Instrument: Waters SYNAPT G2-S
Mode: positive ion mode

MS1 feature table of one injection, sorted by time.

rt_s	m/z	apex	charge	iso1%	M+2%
879	274.676	3.4e2	-	-	-
879	303.064	2.5e2	-	-	-
880	353.240	2.1e2	-	-	-
880	635.315	3.2e2	-	-	-
880	244.639	3.1e2	-	-	-
880	342.716	3.3e2	2	43	-
880	446.226	2.5e2	-	-	-
880	643.364	2.1e2	-	-	-
880	571.302	3.9e2	-	-	-
880	245.064	3.4e2	-	-	-
880	445.231	2.3e2	-	-	-
880	364.730	2.2e2	-	-	-
881	268.178	2.9e2	-	-	-
881	309.206	2.6e2	-	-	-
881	388.174	2.8e2	-	-	-
881	447.262	2.6e2	-	-	-
881	599.340	2.6e2	-	-	-
881	158.994	2.1e2	-	-	-
881	512.275	2.3e2	1	54	-
881	486.289	2.1e2	-	-	-
882	632.293	2.2e2	-	-	-
882	245.141	2.7e2	-	-	-
883	332.210	2.8e2	-	-	-
883	679.316	3.9e2	1	58	-
883	302.174	2.5e2	-	-	-
884	245.062	3.1e2	-	-	-
884	175.624	3.0e2	-	-	-
885	403.225	2.5e2	-	-	-
885	701.348	3.2e2	-	-	-
885	635.293	2.6e2	-	-	-
885	427.222	3.0e2	-	-	-
885	310.206	2.4e2	-	-	-
885	98.974	4.2e2	-	-	-
885	59.060	2.8e2	-	-	-
885	331.705	2.7e2	-	-	-
885	359.715	2.5e2	-	-	-
887	581.327	2.8e2	1	53	-
887	301.671	2.6e2	-	-	-
887	238.639	2.3e2	-	-	-
887	581.334	3.9e2	-	-	-
887	332.207	2.2e2	-	-	-
887	571.306	3.7e2	-	-	-
887	559.307	3.5e2	-	-	-
888	512.268	3.3e2	1	47	-
888	432.189	2.1e2	-	-	-
888	515.284	2.6e2	-	-	-
888	365.223	3.0e2	2	63	-
888	548.236	2.6e2	-	-	-
888	512.273	2.5e2	-	-	-
888	589.260	2.3e2	-	-	-
889	111.091	3.5e2	-	-	-
889	559.314	3.7e2	-	-	-
889	364.730	2.9e2	-	-	-
889	402.725	4.3e2	-	-	-
890	309.205	3.8e2	-	-	-
890	324.201	3.7e2	-	-	-
890	244.636	2.9e2	-	-	-
890	636.302	2.4e2	-	-	-
890	680.318	2.2e2	-	-	-
890	427.228	2.2e2	-	-	-
891	448.248	3.9e2	1	26	-
891	365.219	2.3e2	-	-	-
891	245.063	2.1e2	-	-	-
891	308.705	4.1e2	-	-	-
891	291.132	3.7e2	-	-	-
891	268.175	2.4e2	-	-	-
891	279.089	2.3e2	-	-	-
891	679.316	3.4e2	-	-	-
891	486.289	2.4e2	-	-	-
891	581.319	2.1e2	-	-	-
891	634.302	3.9e2	-	-	-
891	279.167	2.7e2	2	21	-
892	514.295	3.4e2	-	-	-
892	301.671	4.0e2	-	-	-
892	599.340	2.5e2	-	-	-
892	514.274	2.3e2	-	-	-
892	309.204	2.1e2	-	-	-
892	558.304	3.8e2	-	-	-
892	444.143	2.1e2	-	-	-
893	245.061	2.6e2	-	-	-
893	303.065	2.5e2	-	-	-
893	515.285	3.7e2	-	-	-
893	59.060	2.1e2	-	-	-
893	129.101	2.1e2	-	-	-
893	411.732	2.5e2	2	58	-
893	343.219	2.1e2	-	-	-
893	701.345	2.1e2	-	-	-
894	365.227	2.5e2	-	-	-
894	291.129	2.3e2	-	-	-
894	157.131	2.1e2	-	-	-
895	238.638	2.7e2	-	-	-
895	572.309	2.6e2	-	-	-
895	679.322	2.4e2	-	-	-
895	388.171	2.4e2	-	-	-
895	634.312	3.6e2	-	-	-
895	402.727	3.3e2	-	-	-
895	679.317	2.4e2	-	-	-
895	432.187	2.1e2	-	-	-
896	245.062	3.0e2	-	-	-
896	581.321	2.7e2	-	-	-
896	343.219	2.4e2	-	-	-
896	403.223	2.3e2	-	-	-
896	822.354	2.2e2	-	-	-
896	245.139	2.9e2	-	-	-
896	98.974	3.5e2	-	-	-
897	324.200	3.0e2	-	-	-
897	332.211	3.0e2	-	-	-
897	365.220	2.7e2	-	-	-
897	205.660	2.4e2	-	-	-
897	310.202	2.1e2	-	-	-
897	468.256	2.1e2	-	-	-
897	170.127	3.4e2	-	-	-
898	701.345	2.2e2	-	-	-
898	245.140	2.8e2	-	-	-
898	279.169	2.2e2	-	-	-
898	822.358	2.2e2	-	-	-
898	176.123	2.4e2	-	-	-
898	503.274	2.1e2	-	-	-
898	515.294	2.7e2	-	-	-
898	548.243	2.7e2	-	-	-
898	171.147	2.1e2	-	-	-
899	444.142	2.6e2	-	-	-
899	330.201	2.2e2	-	-	-
899	310.206	2.1e2	-	-	-
899	175.623	4.4e2	-	-	-
899	245.143	2.3e2	-	-	-
900	635.310	2.7e2	-	-	-
900	514.302	2.9e2	-	-	-
900	599.342	2.1e2	-	-	-
900	198.156	2.0e2	-	-	-
901	679.308	2.1e2	-	-	-
901	515.283	3.1e2	-	-	-
901	342.720	2.8e2	-	-	-
901	512.270	3.4e2	-	-	-
901	170.126	3.1e2	-	-	-
901	245.140	2.8e2	-	-	-
901	301.671	3.6e2	2	40	-
901	571.303	3.4e2	-	-	-
902	548.237	3.8e2	-	-	-
902	342.714	4.4e2	-	-	-
902	427.225	3.0e2	-	-	-
902	701.349	2.8e2	-	-	-
902	701.356	2.3e2	-	-	-
902	171.145	2.1e2	-	-	-
903	486.296	2.1e2	-	-	-
903	513.268	2.8e2	-	-	-
903	559.296	3.4e2	-	-	-
903	548.239	2.9e2	-	-	-
903	403.230	2.6e2	-	-	-
903	558.319	2.6e2	-	-	-
903	635.301	2.1e2	-	-	-
903	309.209	3.1e2	-	-	-
903	513.307	2.6e2	-	-	-
903	515.288	2.6e2	-	-	-
903	343.217	2.2e2	-	-	-
903	129.101	3.3e2	-	-	-
904	274.677	3.0e2	-	-	-
904	291.131	3.6e2	-	-	-
904	571.309	3.0e2	-	-	-
904	158.994	2.0e2	-	-	-
904	548.234	3.6e2	-	-	-
904	364.731	2.8e2	-	-	-
904	301.673	3.1e2	-	-	-
904	512.274	3.0e2	-	-	-
905	310.204	3.3e2	-	-	-
905	309.204	2.9e2	-	-	-
905	308.228	2.2e2	-	-	-
905	280.667	2.2e2	-	-	-
905	263.072	2.5e2	-	-	-
905	571.303	2.3e2	-	-	-
906	245.062	3.8e2	-	-	-
906	342.718	3.2e2	-	-	-
906	310.202	2.3e2	-	-	-
906	274.176	4.2e2	-	-	-
906	411.734	2.5e2	-	-	-
906	515.283	2.2e2	-	-	-
906	364.727	2.2e2	-	-	-
907	491.275	3.0e2	-	-	-
907	343.219	3.4e2	-	-	-
907	635.299	2.5e2	-	-	-
907	559.296	2.8e2	-	-	-
907	353.237	2.7e2	-	-	-
907	679.319	2.5e2	1	40	-
907	170.126	4.1e2	-	-	-
907	147.090	2.2e2	-	-	-
907	565.286	2.1e2	-	-	-
908	324.201	3.0e2	-	-	-
908	365.231	2.1e2	-	-	-
908	515.288	4.1e2	-	-	-
908	402.728	4.0e2	2	65	-
908	303.064	3.2e2	-	-	-
908	558.307	2.5e2	-	-	-
909	548.234	3.5e2	-	-	-
909	425.233	2.4e2	-	-	-
909	244.638	3.4e2	-	-	-
909	365.723	2.6e2	-	-	-
909	353.241	2.1e2	-	-	-
910	402.727	3.6e2	-	-	-
910	279.091	2.2e2	-	-	-
910	337.210	3.1e2	-	-	-
